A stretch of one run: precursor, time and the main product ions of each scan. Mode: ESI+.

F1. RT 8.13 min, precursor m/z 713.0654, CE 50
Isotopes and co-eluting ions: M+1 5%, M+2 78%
-----
228.4282 : 1.000
425.1942 : 0.217
274.3718 : 0.183
144.5449 : 0.176
-----

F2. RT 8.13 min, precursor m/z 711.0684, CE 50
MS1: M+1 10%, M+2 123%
-----
228.4228 : 1.000
662.6526 : 0.122
234.2808 : 0.119
129.9575 : 0.108
105.3305 : 0.102
-----

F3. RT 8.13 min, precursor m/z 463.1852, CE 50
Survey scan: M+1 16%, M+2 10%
-----
228.4261 : 1.000
70.0652 : 0.448
96.2734 : 0.180
90.4811 : 0.174
96.2658 : 0.159
65.4369 : 0.153
-----

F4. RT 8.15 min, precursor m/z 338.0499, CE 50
-----
228.4085 : 1.000
261.7172 : 0.359
54.1242 : 0.339
70.0649 : 0.334
55.1099 : 0.321
155.2186 : 0.301
105.2605 : 0.301
212.5824 : 0.292
60.0877 : 0.287
-----

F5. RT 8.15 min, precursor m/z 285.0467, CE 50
-----
228.4057 : 1.000
228.4378 : 0.345
50.6948 : 0.166
126.0545 : 0.141
143.8999 : 0.124
174.1928 : 0.111
-----

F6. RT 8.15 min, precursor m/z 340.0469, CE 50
-----
228.4171 : 1.000
110.0715 : 0.326
181.1333 : 0.292
82.0655 : 0.158
76.7435 : 0.107
61.5461 : 0.098
78.2372 : 0.089
-----

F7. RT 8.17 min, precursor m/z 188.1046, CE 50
-----
70.0650 : 1.000
71.0683 : 0.874
-----

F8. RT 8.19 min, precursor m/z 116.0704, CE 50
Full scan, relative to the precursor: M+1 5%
-----
70.0650 : 1.000
116.0705 : 0.222
-----

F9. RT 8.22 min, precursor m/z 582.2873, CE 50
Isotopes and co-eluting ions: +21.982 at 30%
-----
228.4308 : 1.000
228.3994 : 0.494
187.3261 : 0.214
-----

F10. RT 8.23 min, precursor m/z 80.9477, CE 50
-----
80.9477 : 1.000
77.1190 : 0.014
60.4768 : 0.013
41.5165 : 0.013
75.3961 : 0.013
76.3627 : 0.012
63.8395 : 0.012
-----

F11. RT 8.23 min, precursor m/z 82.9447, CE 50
-----
82.9447 : 1.000
59.9368 : 0.022
72.8680 : 0.021
54.3342 : 0.020
-----

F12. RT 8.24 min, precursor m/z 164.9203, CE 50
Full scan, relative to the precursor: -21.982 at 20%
-----
123.0439 : 1.000
95.0492 : 0.751
119.0493 : 0.574
164.9209 : 0.466
91.0541 : 0.294
-----

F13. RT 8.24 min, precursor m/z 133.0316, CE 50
-----
61.0106 : 1.000
87.0263 : 0.945
87.0999 : 0.359
133.0317 : 0.255
44.9793 : 0.218
58.9950 : 0.155
85.0104 : 0.119
86.0957 : 0.112
-----

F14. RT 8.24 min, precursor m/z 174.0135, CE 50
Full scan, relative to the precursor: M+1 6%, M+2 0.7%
-----
174.0138 : 1.000
72.5584 : 0.195
127.0921 : 0.195
68.5354 : 0.190
77.8611 : 0.189
48.6748 : 0.179
-----

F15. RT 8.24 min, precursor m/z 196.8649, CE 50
-----
98.0600 : 1.000
75.3460 : 0.867
175.8913 : 0.815
77.1972 : 0.794
46.8775 : 0.791
70.0648 : 0.764
-----

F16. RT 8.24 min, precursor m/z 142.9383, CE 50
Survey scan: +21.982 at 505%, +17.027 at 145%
-----
99.9724 : 1.000
46.1124 : 0.883
78.1144 : 0.882
40.9006 : 0.857
73.5280 : 0.822
102.2878 : 0.821
43.2754 : 0.812
62.3070 : 0.778
-----

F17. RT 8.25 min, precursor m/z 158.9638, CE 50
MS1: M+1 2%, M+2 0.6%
-----
90.9766 : 1.000
-----

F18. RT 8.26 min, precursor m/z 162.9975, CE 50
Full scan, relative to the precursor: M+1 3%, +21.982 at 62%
-----
62.9816 : 1.000
162.9974 : 0.136
50.1745 : 0.125
140.4424 : 0.109
55.9989 : 0.098
-----

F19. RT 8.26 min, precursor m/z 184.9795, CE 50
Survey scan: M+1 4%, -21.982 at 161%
-----
184.9798 : 1.000
62.9814 : 0.948
131.7545 : 0.212
69.9287 : 0.198
139.6104 : 0.198
50.2063 : 0.190
43.2347 : 0.174
131.2081 : 0.174
-----

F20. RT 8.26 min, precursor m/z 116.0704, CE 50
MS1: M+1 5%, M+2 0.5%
-----
70.0650 : 1.000
116.0705 : 0.190
-----

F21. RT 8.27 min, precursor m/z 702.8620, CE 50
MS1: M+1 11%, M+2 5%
-----
90.9765 : 1.000
226.9514 : 0.873
158.9638 : 0.401
228.4236 : 0.055
-----

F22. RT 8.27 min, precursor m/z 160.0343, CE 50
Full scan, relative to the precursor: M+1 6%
-----
160.0344 : 1.000
91.9802 : 0.116
90.9767 : 0.106
44.9834 : 0.046
-----

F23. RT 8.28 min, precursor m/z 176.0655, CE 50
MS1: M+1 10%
-----
176.0654 : 1.000
50.2405 : 0.164
134.1446 : 0.152
-----

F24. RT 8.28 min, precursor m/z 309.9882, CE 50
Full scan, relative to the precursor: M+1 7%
-----
174.0137 : 1.000
195.9966 : 0.226
228.4309 : 0.143
228.4016 : 0.109
162.6226 : 0.076
116.6514 : 0.071
93.9046 : 0.069
68.5742 : 0.064
255.3662 : 0.063
-----

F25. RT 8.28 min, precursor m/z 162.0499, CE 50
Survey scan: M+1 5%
-----
162.0505 : 1.000
106.1263 : 0.254
88.0581 : 0.236
118.1602 : 0.226
-----

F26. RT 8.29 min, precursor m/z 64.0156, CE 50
-----
64.0157 : 1.000
49.8463 : 0.688
-----

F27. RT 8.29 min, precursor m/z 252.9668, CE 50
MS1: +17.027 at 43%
-----
184.9800 : 1.000
228.4323 : 0.290
228.3999 : 0.208
81.7828 : 0.078
52.9789 : 0.073
-----

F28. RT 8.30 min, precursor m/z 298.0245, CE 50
-----
162.0506 : 1.000
228.4169 : 0.835
149.0199 : 0.103
75.6927 : 0.093
67.7568 : 0.089
135.0407 : 0.088
135.5617 : 0.082
-----

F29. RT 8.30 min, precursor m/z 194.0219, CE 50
-----
194.0222 : 1.000
100.8780 : 0.551
163.9946 : 0.507
92.8611 : 0.483
-----

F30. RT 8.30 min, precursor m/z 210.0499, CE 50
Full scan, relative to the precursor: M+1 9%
-----
210.0498 : 1.000
59.0471 : 0.235
95.2876 : 0.218
122.3415 : 0.200
129.0150 : 0.200
-----

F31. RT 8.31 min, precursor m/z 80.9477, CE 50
-----
80.9477 : 1.000
76.3360 : 0.015
60.3132 : 0.013
-----

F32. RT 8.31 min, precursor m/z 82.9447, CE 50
-----
82.9448 : 1.000
42.0340 : 0.036
63.1820 : 0.030
47.1963 : 0.025
-----

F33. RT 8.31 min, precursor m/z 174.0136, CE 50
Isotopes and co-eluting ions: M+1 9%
-----
73.9145 : 1.000
84.0805 : 0.984
174.0146 : 0.972
150.4515 : 0.894
58.6490 : 0.760
151.2432 : 0.760
51.6212 : 0.734
84.5502 : 0.699
87.7918 : 0.689
-----

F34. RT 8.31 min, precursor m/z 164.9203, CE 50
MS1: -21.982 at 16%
-----
123.0442 : 1.000
164.9205 : 0.920
95.0493 : 0.910
119.0496 : 0.354
-----

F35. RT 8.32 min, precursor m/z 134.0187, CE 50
-----
57.4999 : 1.000
53.7228 : 0.977
75.0892 : 0.954
114.9212 : 0.939
101.1474 : 0.927
61.2499 : 0.882
99.5657 : 0.851
42.0098 : 0.831
-----

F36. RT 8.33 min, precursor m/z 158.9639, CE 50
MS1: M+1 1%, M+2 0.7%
-----
90.9765 : 1.000
128.5279 : 0.021
-----

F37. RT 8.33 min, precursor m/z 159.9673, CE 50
-----
91.9797 : 1.000
95.3488 : 0.654
54.3948 : 0.624
131.6527 : 0.507
86.5173 : 0.489
52.5077 : 0.477
132.0744 : 0.477
56.7559 : 0.471
53.8505 : 0.462
43.3230 : 0.443
-----

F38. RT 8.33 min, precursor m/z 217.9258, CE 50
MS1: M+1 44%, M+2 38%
-----
80.9477 : 1.000
82.9449 : 0.204
-----

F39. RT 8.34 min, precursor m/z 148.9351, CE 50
-----
80.9478 : 1.000
90.6383 : 0.082
43.5805 : 0.071
-----

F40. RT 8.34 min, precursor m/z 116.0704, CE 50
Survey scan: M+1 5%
-----
70.0650 : 1.000
116.0705 : 0.224
-----

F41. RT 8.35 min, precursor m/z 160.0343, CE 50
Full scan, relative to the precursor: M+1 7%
-----
160.0346 : 1.000
73.7317 : 0.063
59.5653 : 0.061
41.9204 : 0.059
-----

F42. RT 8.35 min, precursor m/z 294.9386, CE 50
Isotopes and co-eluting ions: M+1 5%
-----
90.9768 : 1.000
228.4180 : 0.742
140.8775 : 0.182
91.3536 : 0.167
107.2283 : 0.149
59.5467 : 0.146
83.0340 : 0.146
-----

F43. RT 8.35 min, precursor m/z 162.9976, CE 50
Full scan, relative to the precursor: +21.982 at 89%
-----
62.9817 : 1.000
123.7333 : 0.470
148.2949 : 0.455
48.5198 : 0.444
66.3777 : 0.410
61.3633 : 0.408
149.8292 : 0.405
87.8453 : 0.388
-----

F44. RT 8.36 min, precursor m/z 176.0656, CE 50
-----
176.0664 : 1.000
158.3716 : 0.260
88.3605 : 0.256
136.8830 : 0.243
113.7067 : 0.242
41.1528 : 0.238
143.6148 : 0.233
45.6577 : 0.220
-----

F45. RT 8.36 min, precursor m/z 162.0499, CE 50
-----
162.0503 : 1.000
149.1622 : 0.516
81.1738 : 0.460
-----

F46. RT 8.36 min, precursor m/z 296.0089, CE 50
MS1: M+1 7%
-----
228.4095 : 1.000
160.0345 : 0.490
228.4413 : 0.152
79.1769 : 0.049
81.1987 : 0.048
73.3789 : 0.046
66.5911 : 0.045
-----

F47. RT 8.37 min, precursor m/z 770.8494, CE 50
-----
80.9477 : 1.000
82.9449 : 0.195
254.8241 : 0.178
90.9764 : 0.146
582.2225 : 0.128
745.5646 : 0.122
-----

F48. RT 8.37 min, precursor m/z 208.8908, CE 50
-----
80.9478 : 1.000
82.9448 : 0.994
70.0651 : 0.217
138.7350 : 0.050
192.7181 : 0.049
100.3006 : 0.049
52.6541 : 0.048
-----

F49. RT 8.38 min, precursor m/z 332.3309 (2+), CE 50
-----
91.0541 : 1.000
228.4284 : 0.721
80.9478 : 0.707
332.3328 : 0.463
240.2694 : 0.261
228.3963 : 0.240
90.9769 : 0.118
92.0575 : 0.088
100.8876 : 0.068
402.1925 : 0.067
188.6965 : 0.064
144.1711 : 0.060
109.6032 : 0.057
384.2833 : 0.057
-----

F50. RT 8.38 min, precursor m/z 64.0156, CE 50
-----
44.1112 : 1.000
64.0158 : 0.984
48.1357 : 0.924
43.3260 : 0.826
-----

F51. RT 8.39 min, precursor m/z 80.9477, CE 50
-----
80.9477 : 1.000
68.0889 : 0.010
-----

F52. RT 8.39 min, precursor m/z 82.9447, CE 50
-----
82.9448 : 1.000
42.0336 : 0.026
54.4007 : 0.015
43.1684 : 0.015
48.2332 : 0.013
69.2830 : 0.013
-----

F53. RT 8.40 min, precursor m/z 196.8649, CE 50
-----
80.9477 : 1.000
127.8946 : 0.042
48.2403 : 0.042
90.7257 : 0.041
-----

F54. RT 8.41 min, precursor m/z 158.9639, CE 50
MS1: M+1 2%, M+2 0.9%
-----
90.9765 : 1.000
98.3590 : 0.049
45.5935 : 0.046
67.4115 : 0.045
149.7260 : 0.043
-----

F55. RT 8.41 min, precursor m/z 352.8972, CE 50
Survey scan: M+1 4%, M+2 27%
-----
228.4240 : 1.000
80.9476 : 0.988
90.9766 : 0.953
85.6307 : 0.117
56.7909 : 0.110
62.9154 : 0.102
-----

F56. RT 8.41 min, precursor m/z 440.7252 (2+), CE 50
-----
228.4173 : 1.000
245.1142 : 0.142
138.9072 : 0.126
113.0915 : 0.084
153.9615 : 0.083
220.3276 : 0.078
361.2731 : 0.077
497.0223 : 0.075
-----

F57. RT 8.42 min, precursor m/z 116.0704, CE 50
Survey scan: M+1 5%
-----
70.0650 : 1.000
116.0705 : 0.215
-----

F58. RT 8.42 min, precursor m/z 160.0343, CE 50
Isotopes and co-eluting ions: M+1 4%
-----
160.0342 : 1.000
51.3881 : 0.165
46.4319 : 0.164
115.5956 : 0.160
47.8154 : 0.160
54.1314 : 0.157
64.5122 : 0.153
48.1873 : 0.147
45.6350 : 0.145
51.0855 : 0.143
47.2415 : 0.136
-----

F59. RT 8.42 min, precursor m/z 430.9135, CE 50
-----
80.9476 : 1.000
90.9766 : 0.227
82.9450 : 0.169
158.9637 : 0.123
138.9063 : 0.081
196.8646 : 0.059
198.8616 : 0.057
95.0648 : 0.051
205.9521 : 0.043
84.9978 : 0.042
149.9761 : 0.038
-----

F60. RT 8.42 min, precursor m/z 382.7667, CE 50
-----
80.9478 : 1.000
228.4170 : 0.645
82.9450 : 0.260
165.9734 : 0.071
61.3538 : 0.067
94.5253 : 0.063
131.6163 : 0.061
106.8095 : 0.059
76.2593 : 0.059
60.4572 : 0.059
-----

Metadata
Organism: Escherichia coli
Acquired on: Thermo Orbitrap Exploris 240
Treatment: untreated growth control
Material: culture supernatant
Time: 4 h
Strain: clinical isolate
Project: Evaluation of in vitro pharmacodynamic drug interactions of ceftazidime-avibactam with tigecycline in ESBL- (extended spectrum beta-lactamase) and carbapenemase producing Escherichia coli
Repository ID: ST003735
